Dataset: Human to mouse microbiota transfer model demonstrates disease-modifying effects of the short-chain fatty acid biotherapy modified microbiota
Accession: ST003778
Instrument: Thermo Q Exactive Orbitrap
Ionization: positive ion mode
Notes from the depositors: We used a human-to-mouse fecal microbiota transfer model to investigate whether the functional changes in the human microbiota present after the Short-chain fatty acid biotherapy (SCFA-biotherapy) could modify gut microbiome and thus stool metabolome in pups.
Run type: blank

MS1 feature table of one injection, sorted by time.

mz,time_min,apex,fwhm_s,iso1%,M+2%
384.3272,4.18,1.2e5,10,-,-
282.1471,4.18,1.2e5,8,-,-
319.8959,4.18,1.2e5,12,-,-
203.1075,4.20,2.2e5,48,-,-
297.2428,4.20,1.9e5,70,-,-
187.1338,4.20,1.6e5,41,-,-
336.3277,4.20,1.5e5,20,-,-
151.0907,4.20,1.4e5,9,-,-
204.1600,4.20,1.3e5,18,-,-
476.3056,4.20,1.3e5,14,-,-
165.1280,4.20,1.2e5,13,-,-
207.2394,4.20,1.0e5,6,-,-
198.1859,4.21,4.2e5,23,-,-
222.1706,4.21,2.2e5,19,-,-
143.1070,4.21,2.1e5,57,-,-
240.1226,4.21,9.3e4,6,-,-
237.1854,4.23,3.0e5,73,-,-
339.3457,4.23,2.4e5,50,-,-
236.2222,4.23,1.5e5,28,-,-
164.1076,4.23,1.5e5,17,-,-
703.2152,4.23,1.2e5,6,-,-
281.1646,4.23,8.9e4,8,-,-
206.0900,4.24,1.4e5,19,-,-
200.1288,4.24,1.2e5,18,-,-
227.2120,4.26,3.4e5,46,-,-
272.2588,4.26,3.3e5,70,-,-
131.1070,4.26,3.2e5,19,-,-
173.1655,4.26,1.7e5,20,-,-
171.1384,4.26,1.6e5,63,-,-
256.0594,4.26,1.5e5,34,-,-
168.1386,4.26,1.0e5,8,-,-
218.1392,4.27,3.0e5,41,-,-
776.2317,4.27,1.5e5,7,-,-
292.8769,4.27,1.4e5,17,-,-
184.1338,4.27,1.4e5,19,-,-
250.1299,4.27,1.3e5,5,-,-
289.2579,4.27,1.0e5,7,-,-
235.1698,4.29,2.8e5,73,-,-
279.0940,4.29,1.8e5,26,-,-
244.1552,4.29,1.6e5,8,-,-
241.1803,4.29,1.2e5,16,-,-
214.2170,4.29,1.1e5,8,-,-
119.0858,4.31,4.4e5,65,-,-
351.7523,4.31,2.6e5,22,-,-
340.2166,4.31,2.5e5,19,-,-
432.2809,4.31,2.0e5,31,-,-
117.0548,4.31,1.6e5,19,-,-
297.1448,4.31,1.5e5,17,-,-
291.2171,4.31,1.2e5,12,-,-
213.1861,4.31,1.2e5,9,-,-
85.0643,4.31,1.1e5,8,-,-
127.1120,4.32,2.1e5,45,-,-
142.0503,4.32,1.6e5,37,-,-
182.1183,4.32,1.5e5,8,-,-
156.1498,4.32,1.1e5,10,-,-
192.1835,4.34,2.0e5,60,-,-
326.2174,4.34,1.3e5,9,-,-
269.1753,4.34,1.3e5,11,-,-
197.1542,4.35,2.3e5,43,-,-
165.0915,4.35,2.1e5,45,-,-
168.0660,4.35,1.5e5,23,-,-
161.0709,4.35,1.3e5,15,-,-
394.2440,4.35,1.3e5,9,-,-
217.1804,4.37,2.3e5,23,-,-
302.2694,4.37,1.8e5,35,-,-
197.1179,4.37,1.6e5,39,-,-
228.1692,4.37,1.2e5,21,-,-
357.2826,4.37,1.1e5,11,-,-
182.1543,4.37,1.1e5,9,-,-
181.1229,4.38,2.7e5,85,-,-
201.1968,4.38,2.3e5,18,-,-
392.2879,4.38,2.2e5,93,-,-
166.0875,4.38,1.8e5,12,-,-
296.0521,4.38,1.2e5,20,-,-
241.1443,4.38,1.1e5,14,-,-
207.1863,4.40,2.4e5,22,-,-
228.1601,4.40,2.2e5,38,-,-
235.1548,4.40,1.7e5,17,-,-
195.0660,4.40,1.6e5,24,-,-
245.0790,4.40,1.4e5,15,-,-
536.1249,4.40,1.3e5,18,-,-
257.0429,4.40,1.3e5,28,-,-
183.1498,4.40,1.2e5,14,-,-
207.1927,4.42,3.1e5,8,-,-
252.1584,4.42,1.8e5,10,-,-
223.1545,4.42,1.7e5,26,-,-
217.1437,4.42,1.7e5,12,-,-
240.1962,4.42,1.4e5,12,-,-
233.1753,4.42,1.3e5,19,-,-
253.2167,4.42,1.2e5,4,-,-
343.2954,4.43,3.4e5,26,-,-
210.1700,4.43,2.6e5,15,-,-
186.1859,4.43,2.4e5,29,-,-
216.1237,4.43,1.9e5,50,-,-
269.2139,4.43,1.5e5,8,-,-
255.1593,4.43,1.5e5,25,-,-
190.1444,4.43,1.4e5,17,-,-
282.2052,4.43,1.3e5,7,-,-
221.1395,4.43,1.2e5,15,-,-
223.0854,4.43,1.1e5,8,-,-
227.1284,4.45,2.1e5,27,-,-
224.1636,4.45,2.0e5,15,-,-
137.0964,4.45,1.7e5,42,-,-
232.1549,4.45,1.4e5,23,-,-
307.0965,4.45,1.3e5,11,-,-
229.1545,4.45,1.2e5,8,-,-
163.0396,4.45,1.2e5,8,-,-
268.1763,4.45,1.1e5,8,-,-
122.0966,4.46,4.0e5,15,-,-
250.1786,4.46,2.5e5,33,-,-
224.2092,4.46,2.4e5,12,-,-
101.0599,4.46,2.3e5,69,-,-
242.1867,4.46,1.4e5,9,-,-
319.1402,4.46,1.3e5,21,-,-
290.8846,4.46,1.1e5,23,-,-
279.0939,4.48,1.8e5,16,-,-
215.1846,4.48,1.3e5,17,-,-
389.1121,4.48,1.3e5,7,-,-
179.1435,4.48,1.2e5,8,-,-
207.2364,4.48,1.2e5,12,-,-
156.0770,4.48,1.1e5,7,-,-
354.2433,4.48,1.0e5,6,-,-
186.1494,4.49,4.5e5,59,-,-
313.1764,4.49,3.0e5,24,31,-
256.2641,4.49,2.3e5,42,-,-
199.1797,4.49,2.1e5,21,-,-
309.2832,4.49,1.6e5,9,-,-
223.1698,4.49,1.5e5,27,-,-
184.1701,4.49,1.4e5,16,-,-
219.1131,4.49,1.3e5,35,-,-
128.9588,4.49,1.3e5,7,-,-
163.1477,4.49,1.2e5,7,-,-
548.8666,4.49,1.0e5,17,-,-
207.1434,4.51,3.3e5,17,-,-
228.2327,4.51,2.3e5,24,-,-
87.0442,4.51,1.0e5,7,-,-
239.0900,4.51,9.5e4,6,-,-
256.1658,4.53,2.0e5,31,-,-
264.1811,4.53,1.8e5,10,-,-
352.2515,4.53,1.4e5,9,-,-
336.3278,4.53,1.4e5,11,-,-
159.0725,4.53,1.2e5,26,-,-
154.0979,4.53,1.0e5,7,-,-
216.1387,4.54,1.9e5,62,-,-
224.1495,4.54,1.6e5,20,-,-
258.2066,4.54,1.5e5,26,-,-
401.2481,4.54,1.5e5,18,-,-
223.1083,4.54,1.4e5,21,-,-
258.1700,4.54,1.2e5,9,-,-
241.1441,4.54,1.2e5,12,-,-
240.1964,4.54,1.1e5,8,-,-
116.1072,4.56,1.6e5,19,-,-
137.0713,4.56,1.5e5,22,-,-
173.1655,4.56,1.4e5,41,-,-
220.1337,4.56,1.2e5,19,-,-
181.1635,4.56,1.2e5,12,-,-
184.0608,4.56,1.0e5,7,-,-
294.2058,4.57,1.5e5,7,-,-
182.1182,4.57,1.4e5,17,-,-
193.1231,4.57,1.4e5,23,-,-
128.9495,4.57,1.3e5,8,-,-
123.1171,4.59,3.7e5,68,-,-
129.1277,4.59,3.3e5,40,-,-
453.4100,4.59,1.9e5,11,-,-
201.2053,4.59,1.4e5,8,-,-
163.1406,4.59,1.3e5,10,-,-
308.2435,4.59,1.2e5,8,-,-
238.1800,4.59,1.1e5,9,-,-
266.1725,4.60,3.7e5,11,-,-
118.0653,4.60,2.7e5,75,-,-
453.2779,4.60,2.6e5,11,-,-
195.1386,4.60,2.3e5,73,-,-
246.1340,4.60,2.2e5,28,-,-
195.0660,4.60,2.1e5,15,-,-
107.0857,4.60,1.8e5,89,-,-
262.1441,4.60,1.8e5,75,-,-
245.0790,4.60,1.6e5,9,-,-
456.3531,4.60,1.6e5,21,-,-
211.0970,4.60,1.4e5,6,-,-
212.0335,4.60,1.4e5,16,-,-
156.1387,4.62,4.2e5,12,-,-
475.3261,4.62,2.9e5,24,-,-
123.0807,4.62,2.2e5,12,-,-
472.3775,4.62,2.1e5,23,-,-
111.0807,4.62,1.5e5,41,-,-
170.1544,4.62,1.4e5,14,-,-
213.1119,4.62,1.3e5,14,-,-
149.0965,4.63,2.5e5,12,-,-
202.1809,4.63,2.4e5,27,-,-
177.1127,4.63,2.3e5,39,-,-
238.1431,4.63,2.2e5,10,-,-
193.1344,4.63,2.1e5,28,-,-
217.1436,4.63,1.6e5,14,-,-
113.0712,4.63,1.6e5,45,-,-
149.0600,4.63,1.4e5,12,-,-
279.1440,4.63,1.4e5,17,-,-
252.1585,4.63,1.2e5,36,-,-
261.1212,4.65,3.6e5,8,-,-
121.1014,4.65,3.0e5,35,-,-
153.0914,4.65,2.9e5,51,-,-
